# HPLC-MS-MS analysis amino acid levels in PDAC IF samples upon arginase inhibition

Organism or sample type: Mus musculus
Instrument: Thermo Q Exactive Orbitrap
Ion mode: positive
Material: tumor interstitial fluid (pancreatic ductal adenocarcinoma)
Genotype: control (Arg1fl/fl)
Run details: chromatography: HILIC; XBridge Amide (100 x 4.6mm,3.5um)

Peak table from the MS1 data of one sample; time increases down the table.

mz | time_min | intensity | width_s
215.031 | 9.33 | 7.3e4 | 16
266.123 | 9.33 | 6.3e4 | 9
268.837 | 9.33 | 6.0e4 | 9
80.987 | 9.33 | 5.8e4 | 17
96.928 | 9.35 | 6.4e5 | 13
196.961 | 9.35 | 3.6e5 | 16
400.881 | 9.35 | 2.7e5 | 9
418.893 | 9.35 | 2.5e5 | 9
124.923 | 9.35 | 2.4e5 | 17
358.853 | 9.35 | 2.3e5 | 7
75.057 | 9.35 | 2.1e5 | 27
77.926 | 9.35 | 2.1e5 | 16
454.832 | 9.35 | 1.9e5 | 9
390.852 | 9.35 | 1.9e5 | 10
138.932 | 9.35 | 1.8e5 | 13
277.103 | 9.35 | 1.7e5 | 10
182.888 | 9.35 | 1.5e5 | 12
392.850 | 9.35 | 1.3e5 | 9
180.871 | 9.35 | 1.1e5 | 13
470.863 | 9.35 | 1.1e5 | 6
169.973 | 9.35 | 9.9e4 | 13
416.876 | 9.35 | 9.8e4 | 7
490.826 | 9.35 | 7.8e4 | 6
184.885 | 9.35 | 7.7e4 | 9
263.943 | 9.35 | 6.7e4 | 12
162.899 | 9.38 | 6.8e5 | 10
292.875 | 9.38 | 6.2e5 | 9
318.899 | 9.38 | 4.4e5 | 9
320.916 | 9.38 | 4.2e5 | 9
438.858 | 9.38 | 3.9e5 | 7
294.873 | 9.38 | 3.5e5 | 9
120.961 | 9.38 | 2.5e5 | 18
346.930 | 9.38 | 2.4e5 | 13
304.902 | 9.38 | 2.3e5 | 9
472.855 | 9.38 | 1.8e5 | 7
225.025 | 9.38 | 1.7e5 | 10
376.931 | 9.38 | 1.4e5 | 14
86.909 | 9.38 | 1.2e5 | 42
230.943 | 9.38 | 8.0e4 | 7
79.229 | 9.38 | 8.0e4 | 6
372.886 | 9.38 | 7.9e4 | 6
402.879 | 9.38 | 7.2e4 | 7
204.927 | 9.40 | 6.9e5 | 9
422.884 | 9.40 | 4.3e5 | 7
222.939 | 9.40 | 3.7e5 | 9
248.954 | 9.40 | 3.7e5 | 11
384.907 | 9.40 | 3.5e5 | 9
122.945 | 9.40 | 3.2e5 | 11
202.957 | 9.40 | 2.5e5 | 13
342.879 | 9.40 | 2.4e5 | 9
136.957 | 9.40 | 2.0e5 | 13
288.928 | 9.40 | 2.0e5 | 10
456.881 | 9.40 | 1.9e5 | 9
260.934 | 9.40 | 1.9e5 | 9
374.878 | 9.40 | 1.8e5 | 7
402.918 | 9.40 | 1.7e5 | 7
482.884 | 9.40 | 1.6e5 | 9
216.014 | 9.40 | 1.2e5 | 9
194.899 | 9.40 | 1.1e5 | 9
376.875 | 9.40 | 1.1e5 | 6
98.000 | 9.40 | 1.0e5 | 29
424.882 | 9.40 | 9.1e4 | 6
232.958 | 9.40 | 7.3e4 | 7
276.901 | 9.43 | 5.7e5 | 9
368.933 | 9.43 | 5.6e5 | 11
106.950 | 9.43 | 4.5e5 | 14
330.956 | 9.43 | 4.5e5 | 10
84.911 | 9.43 | 4.1e5 | 27
302.926 | 9.43 | 3.5e5 | 9
278.899 | 9.43 | 3.0e5 | 7
466.910 | 9.43 | 2.5e5 | 7
358.904 | 9.43 | 2.3e5 | 10
278.955 | 9.43 | 1.9e5 | 14
304.941 | 9.43 | 1.8e5 | 10
482.904 | 9.43 | 1.4e5 | 6
152.975 | 9.43 | 1.4e5 | 14
442.961 | 9.43 | 1.2e5 | 9
360.902 | 9.43 | 1.2e5 | 11
80.953 | 9.43 | 1.0e5 | 13
75.235 | 9.43 | 9.7e4 | 9
176.008 | 9.43 | 9.1e4 | 7
438.912 | 9.43 | 8.9e4 | 17
458.935 | 9.43 | 8.5e4 | 6
458.879 | 9.43 | 8.3e4 | 9
194.966 | 9.43 | 8.0e4 | 7
160.958 | 9.43 | 7.1e4 | 11
96.922 | 9.45 | 6.8e5 | 13
406.910 | 9.45 | 5.0e5 | 10
98.919 | 9.45 | 2.4e5 | 13
149.993 | 9.45 | 2.2e5 | 9
488.913 | 9.45 | 1.8e5 | 11
178.925 | 9.45 | 1.7e5 | 11
360.957 | 9.45 | 1.7e5 | 11
412.959 | 9.45 | 1.6e5 | 6
206.926 | 9.45 | 9.6e4 | 10
442.904 | 9.45 | 7.9e4 | 6
188.953 | 9.47 | 5.9e5 | 17
232.980 | 9.47 | 4.9e5 | 16
450.936 | 9.47 | 3.0e5 | 11
120.971 | 9.47 | 2.8e5 | 21
146.925 | 9.47 | 2.0e5 | 14
440.907 | 9.47 | 1.9e5 | 9
187.070 | 9.47 | 1.8e5 | 17
120.972 | 9.47 | 1.4e5 | 11
192.040 | 9.47 | 1.4e5 | 10
344.927 | 9.47 | 1.4e5 | 16
135.977 | 9.47 | 1.3e5 | 17
244.960 | 9.47 | 1.3e5 | 18
466.931 | 9.47 | 1.2e5 | 7
260.928 | 9.50 | 7.4e5 | 18
262.925 | 9.50 | 3.5e5 | 14
472.939 | 9.50 | 3.3e5 | 16
120.963 | 9.50 | 2.8e5 | 7
265.112 | 9.50 | 2.6e5 | 21
286.952 | 9.50 | 2.4e5 | 27
478.988 | 9.50 | 1.5e5 | 20
310.931 | 9.50 | 1.3e5 | 17
163.991 | 9.50 | 1.1e5 | 17
178.024 | 9.50 | 8.7e4 | 10
314.982 | 9.52 | 6.8e5 | 16
434.962 | 9.52 | 4.7e5 | 21
342.930 | 9.52 | 3.3e5 | 17
424.933 | 9.52 | 3.1e5 | 13
182.985 | 9.52 | 8.0e4 | 13
284.956 | 9.55 | 6.1e5 | 20
396.985 | 9.55 | 2.7e5 | 14
284.993 | 9.55 | 2.4e5 | 27
105.038 | 9.55 | 1.8e5 | 24
187.017 | 9.55 | 1.7e5 | 10
71.242 | 9.55 | 1.7e5 | 20
148.084 | 9.55 | 1.5e5 | 22
285.055 | 9.55 | 1.5e5 | 13
91.742 | 9.55 | 9.1e4 | 16
178.059 | 9.55 | 8.9e4 | 13
150.014 | 9.55 | 8.3e4 | 8
284.985 | 9.57 | 3.9e5 | 20
120.003 | 9.57 | 2.1e5 | 36
216.022 | 9.57 | 1.5e5 | 34
426.931 | 9.57 | 1.4e5 | 13
62.982 | 9.59 | 5.1e5 | 11
268.845 | 9.59 | 1.3e5 | 7
105.004 | 9.62 | 3.9e5 | 22
64.014 | 9.62 | 3.6e5 | 7
105.029 | 9.62 | 2.6e5 | 15
187.082 | 9.62 | 2.3e5 | 22
105.046 | 9.62 | 1.8e5 | 13
136.006 | 9.62 | 1.8e5 | 32
104.492 | 9.62 | 1.2e5 | 42
64.022 | 9.62 | 1.1e5 | 17
255.986 | 9.64 | 3.0e5 | 41
186.975 | 9.64 | 2.8e5 | 14
146.024 | 9.64 | 2.6e5 | 34
132.003 | 9.64 | 2.3e5 | 34
186.981 | 9.66 | 4.8e5 | 20
104.981 | 9.66 | 3.5e5 | 8
146.012 | 9.66 | 3.0e5 | 17
65.013 | 9.66 | 2.8e5 | 31
269.026 | 9.66 | 2.7e5 | 38
104.999 | 9.66 | 2.3e5 | 15
166.017 | 9.66 | 1.8e5 | 38
490.962 | 9.69 | 5.6e5 | 42
164.029 | 9.69 | 2.3e5 | 46
148.023 | 9.69 | 2.0e5 | 14
284.009 | 9.69 | 1.3e5 | 32
450.957 | 9.69 | 1.2e5 | 16
62.486 | 9.69 | 6.8e4 | 25
381.011 | 9.71 | 5.9e5 | 32
134.019 | 9.71 | 5.4e5 | 43
67.248 | 9.71 | 4.8e5 | 22
104.985 | 9.71 | 3.9e5 | 24
87.749 | 9.71 | 2.2e5 | 32
298.024 | 9.71 | 1.9e5 | 18
108.250 | 9.71 | 1.5e5 | 38
183.083 | 9.71 | 1.2e5 | 31
228.992 | 9.71 | 1.0e5 | 41
199.180 | 9.71 | 1.0e5 | 14
162.050 | 9.73 | 2.9e5 | 42
185.808 | 9.73 | 1.7e5 | 39
149.018 | 9.73 | 1.3e5 | 38
410.956 | 9.75 | 2.5e5 | 39
106.039 | 9.75 | 2.4e5 | 31
268.943 | 9.75 | 2.2e5 | 21
78.031 | 9.75 | 2.0e5 | 32
432.964 | 9.75 | 1.6e5 | 11
136.048 | 9.75 | 1.6e5 | 38
178.925 | 9.75 | 6.4e4 | 10
228.983 | 9.78 | 3.8e5 | 35
82.945 | 9.78 | 3.3e5 | 31
104.962 | 9.78 | 1.6e5 | 15
105.021 | 9.78 | 1.6e5 | 21
351.036 | 9.78 | 1.5e5 | 10
246.951 | 9.80 | 6.7e5 | 48
350.978 | 9.80 | 6.6e5 | 32
350.983 | 9.80 | 5.0e5 | 34
463.014 | 9.80 | 3.7e5 | 32
186.925 | 9.80 | 1.7e5 | 15
105.495 | 9.80 | 1.1e5 | 35
186.966 | 9.82 | 4.1e5 | 24
187.026 | 9.82 | 3.7e5 | 18
269.022 | 9.82 | 3.6e5 | 31
